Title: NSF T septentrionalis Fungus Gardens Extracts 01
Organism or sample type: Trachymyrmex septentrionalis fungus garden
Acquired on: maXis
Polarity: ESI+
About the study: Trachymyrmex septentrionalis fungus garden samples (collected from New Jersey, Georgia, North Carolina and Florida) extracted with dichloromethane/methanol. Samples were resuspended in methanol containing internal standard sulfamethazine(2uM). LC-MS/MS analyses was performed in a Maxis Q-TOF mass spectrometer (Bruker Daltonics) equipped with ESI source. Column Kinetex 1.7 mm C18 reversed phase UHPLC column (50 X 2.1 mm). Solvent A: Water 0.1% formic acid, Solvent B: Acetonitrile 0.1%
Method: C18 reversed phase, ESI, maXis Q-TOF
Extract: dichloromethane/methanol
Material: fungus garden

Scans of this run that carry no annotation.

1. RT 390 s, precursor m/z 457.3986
	[457.398, 100]
	[398.328, 64]
	[399.334, 16]
	[282.279, 12]
	[380.328, 11]
	[381.314, 9]
	[413.411, 8]
	[266.257, 8]
	[314.273, 6]
	[251.114, 6]
	[396.247, 6]
	[398.221, 5]
	[268.193, 5]
	[311.202, 5]
	[229.150, 5]
	[400.336, 5]
	[455.184, 5]
	[442.116, 5]

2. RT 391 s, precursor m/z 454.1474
	[398.328, 100]
	[380.313, 95]
	[354.332, 28]
	[451.231, 28]
	[313.273, 20]
	[378.222, 15]
	[241.087, 14]
	[248.997, 14]
	[282.275, 13]
	[236.131, 12]
	[415.185, 12]
	[434.178, 12]
	[164.986, 11]
	[277.082, 11]
	[247.239, 10]
	[393.339, 10]
	[217.100, 10]
	[257.110, 9]

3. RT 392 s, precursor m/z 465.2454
	[465.246, 100]
	[367.261, 17]
	[368.265, 7]
	[257.899, 2]
	[397.163, 1]
	[175.108, 1]
	[333.019, 1]
	[383.956, 1]
	[199.144, 1]
	[264.201, 1]
	[382.105, 1]
	[176.979, 1]
	[277.047, 1]
	[409.171, 1]
	[419.066, 1]
	[446.987, 1]
	[353.118, 1]
	[389.232, 1]

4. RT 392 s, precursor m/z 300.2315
	[220.174, 100]
	[282.316, 79]
	[300.232, 75]
	[192.180, 41]
	[205.147, 41]
	[197.133, 36]
	[173.131, 30]
	[204.174, 26]
	[230.870, 23]
	[224.151, 21]
	[256.301, 21]
	[199.140, 20]
	[189.151, 19]
	[202.841, 18]
	[181.101, 18]
	[180.109, 17]
	[247.188, 17]
	[177.064, 16]

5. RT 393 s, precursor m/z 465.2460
	[465.245, 100]
	[367.265, 21]
	[217.161, 3]
	[449.030, 2]
	[191.134, 2]
	[378.160, 2]
	[351.178, 2]
	[431.025, 2]
	[298.908, 2]
	[232.897, 2]
	[447.011, 2]
	[458.939, 2]
	[175.108, 2]
	[279.887, 2]
	[268.081, 2]
	[392.270, 2]
	[309.150, 1]
	[390.892, 1]

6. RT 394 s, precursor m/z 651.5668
	[351.298, 100]
	[369.308, 80]
	[352.286, 56]
	[353.296, 33]
	[333.290, 28]
	[651.573, 22]
	[387.319, 21]
	[274.255, 20]
	[370.307, 20]
	[481.227, 17]
	[236.243, 17]
	[362.005, 17]
	[448.763, 17]
	[374.266, 16]
	[237.224, 16]
	[643.377, 15]
	[477.978, 14]
	[437.341, 14]

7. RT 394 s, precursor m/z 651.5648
	[351.299, 100]
	[369.311, 73]
	[352.287, 56]
	[388.316, 22]
	[370.324, 21]
	[371.318, 19]
	[413.141, 16]
	[387.315, 16]
	[437.052, 16]
	[353.275, 15]
	[355.283, 14]
	[473.168, 13]
	[334.298, 13]
	[335.314, 13]
	[423.332, 13]
	[588.188, 13]
	[397.346, 12]
	[649.297, 12]

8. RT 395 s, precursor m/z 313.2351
	[295.084, 100]
	[313.231, 66]
	[296.098, 30]
	[265.077, 14]
	[251.194, 13]
	[296.330, 12]
	[268.091, 12]
	[303.026, 12]
	[211.159, 11]
	[223.122, 7]
	[233.221, 6]
	[187.111, 6]

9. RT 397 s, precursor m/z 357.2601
	[357.259, 100]
	[260.022, 12]
	[339.227, 11]
	[190.121, 9]
	[201.131, 9]
	[261.093, 9]
	[279.270, 8]
	[313.253, 8]
	[338.340, 7]
	[259.196, 7]
	[308.121, 7]
	[341.237, 7]
	[212.885, 6]
	[247.236, 6]
	[226.063, 6]
	[225.067, 5]
	[200.129, 5]
	[293.112, 5]

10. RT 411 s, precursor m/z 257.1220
	[203.023, 100]
	[218.997, 62]
	[221.034, 59]
	[207.080, 52]
	[207.177, 47]
	[255.071, 47]
	[213.024, 43]
	[172.993, 43]
	[241.008, 36]
	[186.186, 35]
	[184.172, 34]
	[228.037, 29]
	[226.158, 27]
	[185.002, 26]
	[212.146, 24]
	[213.148, 22]
	[248.260, 15]

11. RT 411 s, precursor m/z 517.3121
	[211.133, 100]
	[229.144, 77]
	[339.178, 26]
	[436.189, 8]
	[303.166, 8]
	[413.146, 8]
	[421.255, 7]
	[230.026, 7]
	[439.263, 7]
	[269.127, 7]
	[177.092, 6]
	[247.162, 6]
	[500.492, 6]
	[245.880, 6]
	[477.209, 6]
	[212.139, 6]
	[216.145, 6]
	[415.144, 6]

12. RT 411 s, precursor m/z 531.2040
	[531.201, 100]
	[495.226, 79]
	[285.102, 23]
	[496.235, 19]
	[413.147, 17]
	[303.104, 16]
	[267.088, 9]
	[451.335, 7]
	[497.248, 5]
	[414.155, 5]
	[305.128, 5]
	[445.274, 4]
	[368.178, 4]
	[370.237, 3]
	[229.142, 3]
	[321.234, 3]
	[304.112, 3]
	[308.259, 3]

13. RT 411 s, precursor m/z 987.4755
	[531.204, 100]
	[533.201, 29]
	[532.207, 27]
	[534.208, 10]

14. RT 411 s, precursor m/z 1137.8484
	[681.576, 100]
	[682.580, 44]
	[683.585, 11]
	[385.309, 5]

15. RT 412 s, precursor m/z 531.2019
	[531.203, 100]
	[495.224, 89]
	[303.117, 36]
	[285.099, 31]
	[413.150, 26]
	[496.227, 25]
	[267.091, 13]
	[451.349, 8]
	[497.232, 8]
	[352.225, 8]
	[414.150, 7]
	[409.213, 7]
	[284.196, 6]
	[414.180, 6]
	[281.108, 5]
	[477.217, 5]
	[449.292, 5]
	[452.330, 5]

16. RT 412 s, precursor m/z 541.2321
	[541.234, 100]
	[495.224, 25]
	[479.270, 24]
	[480.263, 22]
	[285.101, 13]
	[481.268, 10]
	[303.109, 10]
	[413.143, 9]
	[414.151, 7]
	[385.188, 6]
	[496.216, 5]
	[232.135, 5]
	[386.186, 5]
	[390.905, 4]
	[407.152, 4]
	[241.169, 3]
	[365.136, 3]
	[480.312, 3]

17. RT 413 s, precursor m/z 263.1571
	[263.158, 100]
	[207.093, 92]
	[208.100, 31]
	[176.132, 13]
	[176.913, 7]
	[220.087, 5]

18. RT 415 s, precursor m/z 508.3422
	[409.237, 100]
	[410.236, 32]
	[380.235, 12]
	[337.022, 11]
	[379.230, 10]
	[377.217, 10]
	[289.120, 9]
	[465.198, 8]
	[363.150, 8]
	[304.127, 8]
	[370.230, 7]
	[321.260, 7]
	[397.092, 7]
	[351.226, 6]
	[451.286, 6]
	[268.106, 6]
	[368.348, 6]
	[489.192, 6]

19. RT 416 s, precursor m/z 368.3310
	[368.333, 100]
	[286.248, 14]
	[223.098, 12]
	[350.343, 12]
	[199.150, 10]
	[312.285, 10]
	[352.264, 9]
	[203.996, 8]
	[325.214, 8]
	[325.275, 8]
	[174.057, 8]
	[241.106, 8]
	[339.192, 8]
	[199.981, 7]
	[350.223, 7]
	[218.038, 7]
	[203.163, 7]
	[366.308, 6]

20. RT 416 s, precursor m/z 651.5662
	[351.302, 100]
	[352.289, 47]
	[369.309, 43]
	[333.287, 22]
	[237.216, 19]
	[387.319, 19]
	[377.319, 19]
	[334.303, 13]
	[397.344, 11]
	[651.560, 11]
	[395.329, 11]
	[337.093, 9]
	[634.562, 9]
	[303.228, 7]
	[231.158, 7]
	[520.812, 7]
	[353.290, 7]
	[305.297, 7]

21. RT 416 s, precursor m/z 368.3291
	[368.331, 100]
	[222.218, 16]
	[286.308, 11]
	[350.350, 11]
	[247.071, 10]
	[292.198, 10]
	[317.002, 8]
	[248.113, 8]
	[269.218, 8]
	[285.232, 8]
	[202.103, 7]
	[284.299, 7]
	[352.385, 6]

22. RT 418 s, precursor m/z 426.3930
	[326.300, 100]
	[269.248, 54]
	[286.280, 46]
	[327.312, 23]
	[426.389, 21]
	[270.267, 21]
	[208.994, 19]
	[284.944, 17]
	[381.234, 17]
	[367.352, 17]
	[289.221, 16]
	[356.215, 16]
	[198.089, 15]
	[272.067, 15]
	[176.110, 14]
	[244.015, 13]
	[366.998, 13]
	[256.063, 13]

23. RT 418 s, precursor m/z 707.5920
	[704.420, 100]
	[705.425, 83]
	[411.325, 31]
	[563.503, 30]
	[591.327, 30]
	[704.553, 17]
	[592.348, 17]
	[401.183, 14]
	[661.396, 14]
	[439.213, 13]
	[668.317, 12]
	[440.233, 12]
	[705.779, 12]
	[707.594, 12]
	[410.692, 12]
	[705.571, 12]
	[536.866, 12]
	[191.102, 12]

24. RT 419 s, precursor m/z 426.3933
	[326.307, 100]
	[269.252, 26]
	[327.312, 26]
	[173.133, 25]
	[371.137, 20]
	[275.153, 18]
	[263.044, 17]
	[295.057, 16]
	[407.224, 16]
	[346.136, 15]
	[280.056, 15]
	[268.301, 15]
	[352.216, 14]
	[409.153, 12]
	[208.052, 12]
	[415.050, 11]
	[243.158, 11]
	[286.277, 11]

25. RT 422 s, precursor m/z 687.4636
	[440.275, 100]
	[422.261, 78]
	[404.251, 56]
	[353.246, 53]
	[266.207, 49]
	[256.133, 37]
	[231.175, 35]
	[394.270, 33]
	[670.446, 32]
	[539.352, 26]
	[274.144, 24]
	[549.504, 24]
	[521.335, 24]
	[335.230, 19]
	[397.308, 19]
	[267.218, 19]
	[237.220, 18]
	[339.162, 18]

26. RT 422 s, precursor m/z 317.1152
	[260.015, 100]
	[297.061, 30]
	[226.252, 21]
	[262.029, 18]
	[298.343, 18]
	[255.128, 16]
	[280.054, 16]
	[180.887, 16]
	[211.136, 15]
	[213.164, 15]
	[273.109, 14]
	[299.086, 13]
	[311.132, 13]
	[166.988, 12]
	[247.005, 10]
	[271.079, 9]
	[273.216, 9]
	[289.729, 6]

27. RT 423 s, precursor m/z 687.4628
	[266.211, 100]
	[422.265, 73]
	[301.141, 60]
	[256.128, 54]
	[231.173, 45]
	[521.331, 45]
	[404.250, 42]
	[550.490, 38]
	[274.141, 36]
	[549.478, 36]
	[494.329, 32]
	[353.244, 30]
	[441.287, 29]
	[579.330, 28]
	[440.281, 26]
	[239.241, 26]
	[312.157, 25]
	[354.244, 25]

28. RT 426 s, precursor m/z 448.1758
	[404.186, 100]
	[448.172, 46]
	[433.300, 45]
	[179.106, 28]
	[219.096, 24]
	[249.170, 20]
	[359.274, 20]
	[446.245, 20]
	[364.186, 20]
	[247.206, 19]
	[405.201, 19]
	[278.879, 18]
	[179.014, 18]
	[237.894, 18]
	[317.209, 17]
	[198.094, 17]
	[295.232, 17]
	[341.019, 17]

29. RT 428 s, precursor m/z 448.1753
	[404.183, 100]
	[448.172, 28]
	[405.186, 22]
	[186.044, 7]
	[445.274, 6]
	[433.309, 5]
	[232.043, 5]
	[370.078, 5]
	[330.724, 5]
	[380.149, 5]
	[377.150, 4]
	[230.069, 4]
	[246.855, 4]
	[254.148, 4]
	[337.032, 4]

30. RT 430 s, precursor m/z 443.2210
	[272.058, 100]
	[382.201, 46]
	[210.055, 41]
	[184.041, 20]
	[331.128, 17]
	[226.038, 16]
	[191.143, 16]
	[270.075, 15]
	[312.123, 14]
	[332.140, 13]
	[198.057, 13]
	[185.128, 10]
	[224.122, 10]
	[291.144, 10]
	[175.017, 9]
	[359.094, 9]
	[329.138, 8]
	[259.037, 8]

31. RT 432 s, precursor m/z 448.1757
	[448.176, 100]
	[404.186, 59]
	[405.187, 14]
	[406.189, 5]
	[232.044, 3]
	[222.027, 3]
	[233.045, 3]
	[362.072, 2]

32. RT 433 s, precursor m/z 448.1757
	[448.176, 100]
	[404.185, 63]
	[405.191, 13]
	[232.039, 6]

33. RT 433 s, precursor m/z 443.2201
	[272.059, 100]
	[382.201, 64]
	[228.069, 57]
	[210.055, 41]
	[184.042, 24]
	[273.061, 14]
	[383.205, 14]
	[254.177, 11]
	[393.167, 7]
	[394.192, 7]
	[204.138, 7]
	[184.064, 7]
	[356.095, 6]
	[382.263, 6]
	[175.019, 6]
	[199.964, 6]
	[301.214, 6]
	[198.061, 6]

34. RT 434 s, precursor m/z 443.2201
	[272.058, 100]
	[382.200, 51]
	[210.059, 48]
	[228.067, 38]
	[383.209, 19]
	[254.174, 16]
	[184.044, 15]
	[384.198, 10]
	[273.067, 9]
	[211.061, 8]
	[192.092, 8]
	[198.069, 7]
	[229.196, 7]
	[274.054, 6]
	[198.049, 5]
	[236.124, 5]
	[271.084, 5]
	[228.097, 5]

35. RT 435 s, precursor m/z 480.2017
	[404.184, 100]
	[382.204, 32]
	[405.184, 20]
	[210.058, 16]
	[480.198, 14]
	[357.179, 13]
	[232.038, 11]
	[228.067, 11]
	[198.057, 8]
	[394.206, 7]
	[375.200, 7]
	[285.145, 7]
	[465.317, 7]
	[185.127, 7]
	[406.221, 6]
	[313.187, 6]
	[414.173, 6]
	[180.005, 6]

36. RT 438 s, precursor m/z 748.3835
	[448.175, 100]
	[449.181, 27]
	[404.188, 13]
	[450.172, 10]
	[405.188, 6]

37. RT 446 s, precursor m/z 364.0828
	[236.199, 100]
	[286.036, 73]
	[364.085, 59]
	[260.018, 53]
	[166.988, 29]
	[197.098, 29]
	[237.201, 22]
	[219.114, 20]
	[203.090, 19]
	[247.173, 19]
	[204.076, 17]
	[279.105, 14]
	[225.130, 13]
	[328.075, 12]
	[236.051, 12]
	[340.317, 12]
	[240.174, 11]
	[251.125, 11]

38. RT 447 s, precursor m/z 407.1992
	[239.142, 100]
	[191.143, 85]
	[251.108, 67]
	[303.140, 48]
	[225.088, 42]
	[407.200, 24]
	[337.202, 23]
	[327.256, 19]
	[179.127, 18]
	[304.260, 18]
	[299.062, 17]
	[307.262, 16]
	[208.115, 14]
	[241.087, 14]
	[304.146, 14]
	[343.224, 14]
	[336.184, 13]
	[325.236, 13]

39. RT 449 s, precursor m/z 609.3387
	[609.335, 100]
	[283.263, 20]
	[437.243, 5]
	[284.134, 5]
	[283.150, 4]
	[388.292, 4]
	[438.227, 4]
	[306.153, 4]
	[309.278, 4]
	[191.119, 4]
	[347.205, 4]
	[461.157, 3]
	[218.094, 3]
	[284.265, 3]
	[373.107, 3]
	[566.298, 3]
	[204.085, 3]
	[205.199, 3]

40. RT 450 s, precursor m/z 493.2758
	[493.273, 100]
	[235.118, 13]
	[452.115, 12]
	[345.087, 12]
	[418.195, 12]
	[317.140, 11]
	[239.220, 11]
	[239.150, 11]
	[335.839, 10]
	[359.124, 9]
	[453.202, 9]
	[175.121, 9]
	[362.365, 9]
	[296.191, 9]
	[254.089, 8]
	[490.295, 8]
	[245.091, 8]
	[353.330, 8]

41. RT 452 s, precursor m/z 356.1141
	[356.117, 100]
	[287.139, 53]
	[300.052, 28]
	[175.124, 22]
	[301.049, 19]
	[242.060, 18]
	[200.122, 16]
	[344.285, 15]
	[189.135, 14]
	[176.119, 13]
	[179.050, 12]
	[354.191, 12]
	[337.181, 11]
	[309.310, 10]
	[322.130, 10]
	[335.138, 10]
	[308.109, 9]
	[256.133, 5]

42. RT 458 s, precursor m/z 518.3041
	[414.240, 100]
	[188.143, 71]
	[415.245, 28]
	[310.174, 22]
	[391.199, 22]
	[287.150, 20]
	[228.100, 15]
	[183.086, 14]
	[336.200, 13]
	[498.392, 12]
	[267.087, 11]
	[255.117, 11]
	[295.115, 11]
	[417.130, 10]
	[175.094, 10]
	[375.134, 10]
	[216.160, 10]
	[311.186, 9]

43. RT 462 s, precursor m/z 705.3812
	[705.380, 100]
	[703.556, 25]
	[589.481, 7]
	[669.513, 5]
	[590.481, 4]
	[309.273, 3]
	[625.325, 3]
	[685.547, 3]
	[411.325, 2]
	[375.297, 2]
	[429.343, 2]
	[686.541, 2]
	[412.326, 2]
	[562.489, 2]
	[480.259, 2]
	[261.215, 1]
	[702.380, 1]
	[357.289, 1]

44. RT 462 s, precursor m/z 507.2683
	[507.271, 100]
	[249.112, 13]
	[231.004, 7]
	[359.180, 6]
	[260.013, 5]
	[313.043, 5]
	[241.102, 4]
	[387.289, 4]
	[336.185, 4]
	[430.091, 4]
	[462.278, 4]
	[251.128, 3]
	[314.157, 3]
	[274.980, 3]
	[250.119, 3]
	[409.329, 3]
	[383.234, 3]
	[188.110, 3]

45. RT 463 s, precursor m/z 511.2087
	[511.210, 100]
	[391.147, 23]
	[508.276, 21]
	[237.116, 6]
	[330.194, 6]
	[447.295, 6]
	[377.217, 5]
	[250.114, 5]
	[296.192, 5]
	[425.978, 5]
	[230.039, 5]
	[491.267, 5]
	[509.264, 5]
	[382.321, 5]
	[227.030, 4]
	[392.163, 4]
	[227.067, 4]
	[426.984, 4]

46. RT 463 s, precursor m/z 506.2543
	[249.111, 100]
	[425.980, 40]
	[250.117, 32]
	[209.126, 18]
	[490.241, 17]
	[241.200, 17]
	[335.152, 17]
	[187.134, 16]
	[300.124, 16]
	[222.875, 15]
	[231.003, 15]
	[385.237, 14]
	[260.008, 14]
	[449.200, 14]
	[369.173, 13]
	[238.100, 13]
	[244.113, 13]
	[504.299, 13]

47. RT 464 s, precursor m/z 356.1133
	[356.113, 100]
	[300.050, 37]
	[189.128, 28]
	[322.123, 24]
	[266.064, 23]
	[175.108, 16]
	[323.131, 13]
	[179.995, 8]
	[193.066, 7]
	[208.092, 6]
	[167.997, 6]
	[337.327, 6]
	[308.106, 6]
	[301.057, 5]
	[302.045, 4]
	[176.113, 4]
	[207.081, 4]
	[297.121, 4]

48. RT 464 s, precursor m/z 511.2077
	[511.208, 100]
	[391.152, 16]
	[508.275, 7]
	[437.232, 6]
	[331.215, 6]
	[426.986, 6]
	[283.040, 5]
	[320.137, 5]
	[397.324, 5]
	[409.236, 5]
	[447.309, 5]
	[337.118, 5]
	[508.482, 5]
	[469.089, 5]
	[382.070, 5]
	[509.262, 5]
	[238.069, 5]
	[434.468, 4]

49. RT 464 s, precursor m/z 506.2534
	[249.114, 100]
	[466.435, 18]
	[256.178, 17]
	[233.017, 16]
	[331.138, 15]
	[298.069, 15]
	[201.092, 14]
	[244.148, 14]
	[328.131, 14]
	[453.264, 13]
	[309.278, 12]
	[504.266, 12]
	[377.208, 12]
	[330.730, 12]
	[214.088, 11]
	[435.298, 11]
	[466.322, 11]
	[429.095, 11]

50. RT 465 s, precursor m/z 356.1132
	[356.112, 100]
	[300.049, 30]
	[322.122, 24]
	[266.061, 22]
	[175.111, 19]
	[189.126, 15]
	[323.129, 11]
	[308.111, 7]
	[302.046, 6]
	[173.086, 6]
	[313.210, 6]
	[309.118, 5]
	[193.067, 4]
	[179.987, 4]
	[301.054, 4]
	[249.068, 4]
	[294.272, 4]
	[228.019, 3]

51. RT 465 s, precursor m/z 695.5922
	[693.382, 100]
	[695.583, 51]
	[399.319, 32]
	[551.494, 25]
	[305.247, 18]
	[429.321, 17]
	[417.340, 17]
	[237.220, 16]
	[693.568, 16]
	[376.289, 15]
	[309.276, 14]
	[393.301, 14]
	[362.335, 14]
	[389.249, 14]
	[363.291, 13]
	[381.340, 12]
	[411.326, 12]
	[385.252, 12]

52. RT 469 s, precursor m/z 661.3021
	[661.302, 100]
	[523.471, 29]
	[605.246, 15]
	[381.211, 15]
	[524.480, 14]
	[455.134, 12]
	[382.333, 10]
	[360.237, 9]
	[211.237, 9]
	[239.237, 9]
	[246.999, 9]
	[202.102, 9]
	[379.259, 8]
	[657.376, 8]
	[393.208, 8]
	[262.154, 8]
	[380.272, 8]
	[261.052, 8]

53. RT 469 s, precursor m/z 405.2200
	[249.127, 100]
	[327.170, 73]
	[250.130, 22]
	[328.178, 19]
	[251.136, 11]
	[221.097, 9]
	[193.111, 6]
	[223.115, 6]
	[207.079, 5]
	[180.087, 5]
	[191.078, 5]
	[237.213, 4]
	[403.234, 4]
	[269.227, 4]

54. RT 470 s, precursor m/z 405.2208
	[249.126, 100]
	[327.173, 65]
	[328.176, 26]
	[250.131, 14]
	[221.098, 7]
	[207.079, 6]
	[291.221, 5]
	[223.115, 5]
	[202.075, 5]
	[390.301, 5]
	[304.157, 4]
	[352.262, 4]

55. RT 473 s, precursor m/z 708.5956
	[705.383, 100]
	[706.389, 81]
	[429.331, 77]
	[411.322, 63]
	[393.312, 44]
	[412.322, 36]
	[394.313, 32]
	[705.544, 32]
	[376.280, 26]
	[704.566, 25]
	[394.290, 23]
	[669.507, 22]
	[376.313, 20]
	[670.516, 19]
	[690.589, 18]
	[413.295, 17]
	[375.319, 17]
	[672.571, 17]

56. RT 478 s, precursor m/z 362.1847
	[362.182, 100]
	[248.118, 90]
	[257.120, 43]
	[285.100, 37]
	[331.073, 31]
	[303.108, 23]
	[207.079, 21]
	[360.241, 20]
	[193.095, 19]
	[226.123, 19]
	[216.082, 19]
	[268.295, 18]
	[177.170, 18]
	[349.087, 17]
	[353.234, 16]
	[281.178, 14]
	[303.242, 13]
	[359.242, 12]

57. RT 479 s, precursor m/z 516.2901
	[434.213, 100]
	[435.214, 37]
	[516.286, 33]
	[436.221, 8]
	[330.149, 7]
	[331.147, 6]
	[225.124, 5]
	[329.150, 5]
	[202.116, 5]
	[401.185, 5]
	[226.129, 4]
	[243.210, 4]
	[461.316, 4]
	[368.716, 4]
	[295.203, 4]

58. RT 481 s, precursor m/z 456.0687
	[289.084, 100]
	[207.005, 78]
	[272.055, 37]
	[255.094, 31]
	[179.994, 26]
	[290.085, 18]
	[191.995, 16]
	[181.000, 11]
	[182.010, 11]
	[312.991, 8]
	[208.005, 7]
	[409.246, 6]
	[194.008, 5]
	[256.102, 5]
	[192.998, 5]
	[208.999, 4]

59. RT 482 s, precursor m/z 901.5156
	[401.218, 100]
	[255.158, 68]
	[325.270, 53]
	[901.508, 43]
	[211.133, 37]
	[629.357, 34]
	[483.297, 30]
	[229.146, 29]
	[445.240, 20]
	[217.108, 20]
	[673.380, 19]
	[339.179, 16]
	[402.220, 14]
	[345.155, 13]
	[439.272, 12]
	[574.299, 11]
	[457.278, 11]
	[357.186, 10]

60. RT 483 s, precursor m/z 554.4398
	[340.320, 100]
	[283.260, 38]
	[341.318, 17]
	[342.327, 9]
	[366.336, 9]
	[300.289, 5]
	[301.304, 4]
